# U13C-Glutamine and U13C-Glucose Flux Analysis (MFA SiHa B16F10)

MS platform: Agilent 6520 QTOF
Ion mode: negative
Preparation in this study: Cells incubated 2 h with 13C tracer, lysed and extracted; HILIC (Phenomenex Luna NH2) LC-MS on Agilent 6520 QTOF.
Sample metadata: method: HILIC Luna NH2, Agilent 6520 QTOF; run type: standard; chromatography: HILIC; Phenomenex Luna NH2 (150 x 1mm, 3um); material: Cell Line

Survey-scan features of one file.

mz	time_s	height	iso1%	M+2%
146.027	1016	8.4e2	-	-
287.912	1016	7.8e2	-	-
493.316	1016	7.4e2	-	-
535.808	1017	1.3e3	-	-
261.126	1017	8.5e2	-	-
418.247	1017	8.0e2	-	-
432.264	1018	1.6e3	-	-
558.064	1018	1.4e3	-	-
457.829	1018	1.0e3	-	-
463.275	1019	9.3e2	-	-
171.139	1019	7.6e2	-	-
364.889	1020	1.3e3	-	-
233.042	1020	1.1e3	-	-
122.969	1020	9.4e2	-	-
173.075	1020	8.8e2	-	-
293.891	1021	1.8e3	-	-
210.930	1021	1.8e3	-	-
518.849	1021	1.3e3	-	-
214.915	1021	1.1e3	-	-
390.253	1021	1.1e3	-	-
455.831	1021	8.3e2	-	-
217.101	1021	7.8e2	-	-
439.113	1021	7.8e2	-	-
491.304	1021	7.4e2	-	-
514.946	1022	1.4e3	34	-
491.300	1022	7.3e2	-	-
253.017	1023	9.7e2	-	-
594.774	1023	9.4e2	-	-
208.069	1023	8.6e2	-	-
186.973	1024	1.0e3	-	-
211.078	1024	9.2e2	-	-
413.824	1024	9.1e2	-	-
285.047	1024	8.6e2	-	-
260.917	1024	7.6e2	-	-
536.805	1025	1.1e3	-	-
490.800	1025	7.9e2	-	-
229.009	1026	1.6e3	-	-
406.247	1026	1.0e3	-	-
266.151	1026	9.4e2	-	-
493.316	1026	7.4e2	-	-
552.816	1027	1.0e3	-	-
208.072	1027	8.6e2	-	-
500.838	1027	8.1e2	-	-
607.377	1028	1.0e3	43	-
235.916	1028	8.3e2	-	-
423.271	1028	7.7e2	-	-
475.302	1029	1.5e3	-	-
390.867	1029	1.5e3	-	-
578.814	1029	1.2e3	-	-
408.880	1029	8.9e2	-	-
372.860	1030	1.7e3	-	-
330.903	1030	1.5e3	-	-
347.209	1030	8.3e2	-	-
311.902	1030	7.6e2	-	-
318.879	1030	7.3e2	-	-
405.157	1031	1.0e3	-	-
416.868	1031	9.0e2	-	-
430.836	1032	1.5e3	-	-
353.859	1032	9.7e2	-	-
429.841	1032	8.9e2	-	-
450.289	1032	8.8e2	-	-
406.242	1032	7.4e2	-	-
134.972	1033	1.3e3	-	-
354.856	1033	8.9e2	-	-
506.816	1033	7.4e2	-	-
253.021	1034	8.9e2	-	-
197.907	1035	1.2e3	-	-
235.180	1035	1.0e3	-	-
457.290	1035	9.0e2	-	-
418.252	1035	8.5e2	-	-
445.286	1035	8.3e2	-	-
465.286	1035	7.3e2	-	-
581.366	1036	1.0e3	-	-
429.836	1037	1.1e3	-	-
275.106	1038	1.4e3	-	-
236.955	1038	1.2e3	-	-
177.033	1038	1.1e3	-	-
673.379	1040	7.6e2	-	-
120.038	1041	1.0e3	-	-
275.881	1042	1.8e3	-	-
138.911	1042	1.7e3	-	-
196.033	1042	8.6e2	-	-
118.929	1043	1.7e3	-	-
217.854	1043	1.4e3	-	-
227.201	1043	7.7e2	-	-
491.304	1043	7.5e2	-	-
316.888	1044	1.0e3	-	-
454.833	1045	1.0e3	-	-
134.894	1046	1.8e3	-	-
236.951	1046	1.1e3	-	-
404.232	1046	1.1e3	-	-
198.907	1046	9.7e2	-	-
136.892	1046	8.6e2	-	-
276.822	1046	7.9e2	-	-
217.099	1046	7.9e2	-	-
118.932	1047	1.5e3	-	-
372.810	1047	1.4e3	-	-
117.026	1047	1.1e3	-	-
199.849	1047	7.4e2	-	-
285.098	1048	1.1e3	-	-
193.912	1048	1.0e3	-	-
477.290	1048	7.5e2	-	-
725.109	1049	1.3e3	45	-
276.877	1049	1.0e3	-	-
466.028	1049	8.9e2	-	-
394.864	1050	1.5e3	-	-
406.013	1050	8.1e2	-	-
255.231	1051	1.3e3	-	-
311.990	1051	7.4e2	-	-
208.069	1052	9.7e2	-	-
400.005	1052	8.6e2	-	-
150.044	1053	1.2e3	-	-
377.855	1053	9.6e2	-	-
150.934	1054	1.6e3	-	-
385.033	1054	1.2e3	25	-
607.382	1054	9.6e2	-	-
332.850	1054	9.3e2	-	-
325.005	1054	8.4e2	-	-
160.892	1055	1.4e3	-	-
271.098	1055	1.3e3	-	-
534.811	1057	1.2e3	-	-
193.054	1057	9.1e2	-	-
418.254	1057	8.5e2	-	-
430.838	1058	1.0e3	-	-
518.003	1059	1.3e3	-	-
261.130	1059	9.2e2	-	-
465.288	1059	8.4e2	-	-
463.280	1060	1.2e3	35	-
318.148	1060	1.0e3	-	-
394.865	1060	9.0e2	-	-
259.022	1061	1.4e3	-	-
235.112	1061	9.2e2	-	-
358.880	1061	8.5e2	-	-
347.210	1061	7.7e2	-	-
186.974	1062	1.2e3	-	-
435.279	1062	1.0e3	-	-
138.934	1062	8.5e2	-	-
491.298	1062	7.4e2	-	-
361.195	1064	1.1e3	-	-
208.933	1064	1.1e3	-	-
354.856	1064	1.0e3	-	-
289.053	1064	7.9e2	-	-
423.274	1064	7.9e2	-	-
380.903	1064	7.9e2	-	-
390.251	1065	1.3e3	-	-
536.810	1066	8.9e2	-	-
318.886	1066	8.5e2	-	-
475.303	1067	1.7e3	-	-
459.306	1067	1.5e3	-	-
196.988	1067	8.1e2	-	-
430.835	1068	1.4e3	-	-
208.935	1068	1.1e3	-	-
552.817	1068	9.5e2	-	-
137.935	1068	8.7e2	-	-
643.365	1068	7.3e2	-	-
518.849	1069	1.6e3	40	35
133.014	1069	1.5e3	-	-
435.284	1069	9.4e2	-	-
214.914	1069	8.3e2	-	-
594.775	1069	7.8e2	-	-
146.030	1069	7.8e2	-	-
517.851	1069	7.3e2	-	-
412.824	1070	1.7e3	-	-
235.111	1070	7.9e2	-	-
217.100	1070	7.6e2	-	-
347.212	1070	7.5e2	-	-
436.969	1071	1.2e3	36	-
306.077	1071	1.1e3	-	-
229.011	1071	7.7e2	-	-
476.305	1071	7.5e2	-	-
457.293	1071	7.4e2	-	-
418.253	1071	7.3e2	-	-
286.912	1072	1.3e3	-	-
312.897	1072	1.2e3	-	-
535.808	1072	1.1e3	-	-
177.033	1072	1.1e3	-	-
500.839	1072	9.3e2	-	-
465.280	1072	8.3e2	-	-
372.865	1072	7.9e2	-	-
252.923	1072	7.5e2	-	-
473.846	1073	1.5e3	-	-
208.069	1073	8.6e2	-	-
533.810	1073	8.0e2	-	-
293.890	1074	1.4e3	-	-
198.954	1074	8.1e2	-	-
312.977	1075	1.0e3	-	-
438.963	1075	9.1e2	-	-
607.385	1075	8.0e2	-	-
378.991	1076	1.3e3	-	-
259.921	1076	1.1e3	-	-
391.245	1076	8.0e2	-	-
456.967	1077	1.3e3	-	-
235.180	1077	9.1e2	-	-
360.980	1078	1.2e3	-	-
152.930	1078	1.1e3	-	-
157.011	1078	1.1e3	-	-
361.190	1078	1.0e3	-	-
438.957	1078	7.8e2	-	-
406.245	1079	9.7e2	-	-
551.041	1079	9.6e2	-	-
120.039	1080	8.4e2	-	-
448.271	1081	1.1e3	-	-
295.146	1081	7.3e2	-	-
199.002	1082	1.3e3	-	-
245.006	1082	9.6e2	-	-
261.129	1082	8.4e2	-	-
318.981	1082	7.6e2	-	-
489.299	1082	7.4e2	-	-
177.040	1083	1.5e3	-	-
194.027	1083	8.0e2	-	-
257.007	1083	8.0e2	-	-
285.048	1083	7.4e2	-	-
213.000	1086	1.7e3	-	-
404.233	1086	1.0e3	-	-
1018.088	1086	9.5e2	34	-
176.980	1086	9.1e2	-	-
310.511	1086	8.1e2	-	-
259.017	1086	7.8e2	-	-
134.047	1087	1.4e3	-	-
73.030	1087	1.3e3	-	-
1031.986	1087	1.1e3	-	-
1033.992	1087	8.9e2	-	-
1000.928	1087	8.0e2	-	-
820.042	1088	1.3e3	29	-
138.936	1088	9.8e2	-	-
211.078	1088	8.8e2	-	-
426.020	1088	8.8e2	-	-
484.962	1089	1.6e3	-	-
745.077	1089	1.1e3	-	-
304.170	1089	9.5e2	-	-
445.283	1089	7.6e2	-	-
502.927	1089	7.3e2	-	-
780.025	1090	1.4e3	-	-
642.001	1090	1.2e3	45	-
607.377	1090	9.9e2	-	-
408.011	1090	7.7e2	-	-
519.328	1091	8.0e2	-	-
261.128	1091	7.9e2	-	-
663.980	1092	1.2e3	-	-
425.092	1092	1.1e3	-	-
199.003	1093	1.5e3	-	-
150.933	1093	1.3e3	-	-
259.020	1093	8.5e2	-	-
411.078	1093	7.8e2	-	-
285.098	1094	1.2e3	-	-
198.954	1094	1.1e3	-	-
802.033	1095	1.0e3	-	-
241.976	1095	9.8e2	-	-
448.269	1095	9.1e2	-	-
148.033	1096	7.8e2	-	-
318.150	1096	7.3e2	-	-
605.996	1097	1.8e3	-	-
827.994	1097	1.0e3	-	-
489.296	1097	7.7e2	-	-
450.294	1097	7.4e2	-	-
493.313	1098	7.7e2	-	-
254.955	1098	7.3e2	-	-
395.866	1100	1.2e3	-	-
489.288	1100	7.8e2	-	-
928.060	1101	1.8e3	-	-
447.277	1102	1.8e3	-	-
347.212	1102	7.6e2	-	-
260.919	1103	9.0e2	-	-
461.008	1103	8.4e2	-	-
229.005	1103	7.7e2	-	-
259.918	1104	8.6e2	-	-
196.981	1105	9.8e2	-	-
448.994	1106	7.6e2	-	-
530.886	1106	7.3e2	-	-
342.938	1107	1.4e3	-	-
157.125	1107	1.1e3	-	-
178.889	1107	9.5e2	-	-
442.868	1107	9.1e2	-	-
472.902	1107	8.3e2	-	-
253.019	1108	9.4e2	-	-
227.076	1108	9.2e2	-	-
414.879	1109	1.1e3	-	-
504.879	1109	8.0e2	-	-
260.923	1110	1.4e3	-	-
478.886	1110	1.4e3	-	-
600.867	1110	1.1e3	-	-
470.910	1110	1.0e3	-	-
376.857	1110	9.2e2	-	-
263.963	1110	7.8e2	-	-
521.892	1111	1.2e3	-	-
581.363	1111	9.1e2	-	-
548.886	1111	8.0e2	-	-
524.888	1111	7.5e2	-	-
436.950	1112	1.8e3	-	-
141.016	1112	1.3e3	-	-
1031.979	1112	1.3e3	-	-
523.888	1113	1.0e3	-	-
191.144	1113	9.8e2	-	-
312.986	1113	8.0e2	-	-
342.941	1114	1.6e3	-	-
150.934	1114	1.6e3	-	-
388.910	1114	1.5e3	-	-
311.917	1114	1.1e3	-	-
270.886	1114	1.0e3	-	-
318.890	1114	1.0e3	-	-
362.048	1114	8.5e2	-	-
514.917	1114	8.2e2	-	-
418.250	1114	8.0e2	-	-
263.103	1114	8.0e2	-	-
252.926	1114	7.8e2	-	-
465.285	1114	7.7e2	-	-
371.866	1115	9.5e2	-	-
445.287	1115	7.9e2	-	-
420.917	1116	1.4e3	-	-
380.912	1116	8.7e2	-	-
497.890	1116	7.7e2	-	-
197.905	1116	7.6e2	-	-
574.866	1116	7.5e2	-	-
353.857	1117	9.8e2	-	-
434.287	1117	9.6e2	-	-
574.875	1117	7.6e2	-	-
438.955	1118	7.3e2	-	-
195.031	1119	1.7e3	-	-
304.170	1119	9.8e2	-	-
261.128	1119	8.0e2	-	-
159.892	1120	1.3e3	-	-
177.895	1120	1.3e3	-	-
514.939	1120	1.2e3	-	-
428.839	1120	8.5e2	-	-
458.831	1120	8.4e2	-	-
462.286	1120	7.4e2	-	-
210.933	1121	1.0e3	-	-
490.803	1121	8.8e2	-	-
580.811	1121	8.0e2	-	-
415.871	1122	1.2e3	-	-
450.290	1122	1.1e3	-	-
306.076	1122	1.0e3	-	-
178.893	1122	1.0e3	-	-
271.095	1122	9.3e2	-	-
391.245	1122	8.0e2	-	-
638.782	1122	7.8e2	-	-
364.889	1122	7.7e2	-	-
458.826	1123	1.1e3	-	-
354.855	1123	1.1e3	-	-
455.834	1123	9.8e2	-	-
413.861	1123	9.6e2	-	-
577.823	1123	9.2e2	-	-
473.289	1124	1.7e3	37	-
361.191	1124	9.3e2	-	-
459.307	1125	1.6e3	-	-
519.847	1125	1.0e3	-	-
210.929	1125	9.5e2	-	-
581.369	1125	9.3e2	-	-
406.247	1126	1.1e3	-	-
423.274	1126	9.6e2	-	-
519.327	1126	8.6e2	-	-
311.903	1126	8.5e2	-	-
117.016	1126	8.4e2	-	-
536.808	1127	1.4e3	33	-
475.307	1127	1.2e3	-	-
390.251	1127	1.2e3	-	-
157.121	1127	1.1e3	-	-
318.148	1127	8.3e2	-	-
419.008	1127	8.2e2	-	-
380.904	1127	7.8e2	-	-
134.970	1128	1.0e3	-	-
141.014	1128	9.2e2	-	-
254.904	1129	7.9e2	-	-
463.276	1130	9.5e2	-	-
489.294	1131	8.5e2	-	-
304.167	1131	8.2e2	-	-
217.100	1132	7.8e2	-	-
193.053	1132	7.4e2	-	-
461.289	1133	1.5e3	-	-
460.872	1133	1.2e3	-	-
448.274	1133	9.8e2	-	-
418.254	1133	7.6e2	-	-
138.930	1134	1.7e3	-	-
158.930	1134	1.4e3	-	-
235.111	1134	1.2e3	-	-
228.943	1134	9.2e2	-	-
380.908	1134	7.5e2	-	-
227.945	1135	1.3e3	-	-
266.904	1135	8.3e2	-	-
407.273	1135	7.3e2	-	-
426.902	1136	1.5e3	-	-
271.099	1136	1.3e3	-	-
235.917	1136	9.3e2	-	-
312.989	1136	8.8e2	-	-
178.888	1136	8.3e2	-	-
134.046	1136	8.1e2	-	-
505.999	1136	7.3e2	-	-
361.037	1137	1.2e3	-	-
177.040	1137	1.1e3	-	-
463.975	1137	7.8e2	-	-
475.300	1138	1.3e3	48	-
361.188	1138	9.1e2	-	-
525.981	1138	8.9e2	-	-
581.974	1139	1.7e3	41	-
334.956	1139	1.5e3	-	-
346.056	1139	1.2e3	-	-
318.151	1139	8.6e2	-	-
285.046	1139	8.1e2	-	-
556.860	1140	1.0e3	32	-
485.984	1140	8.3e2	-	-
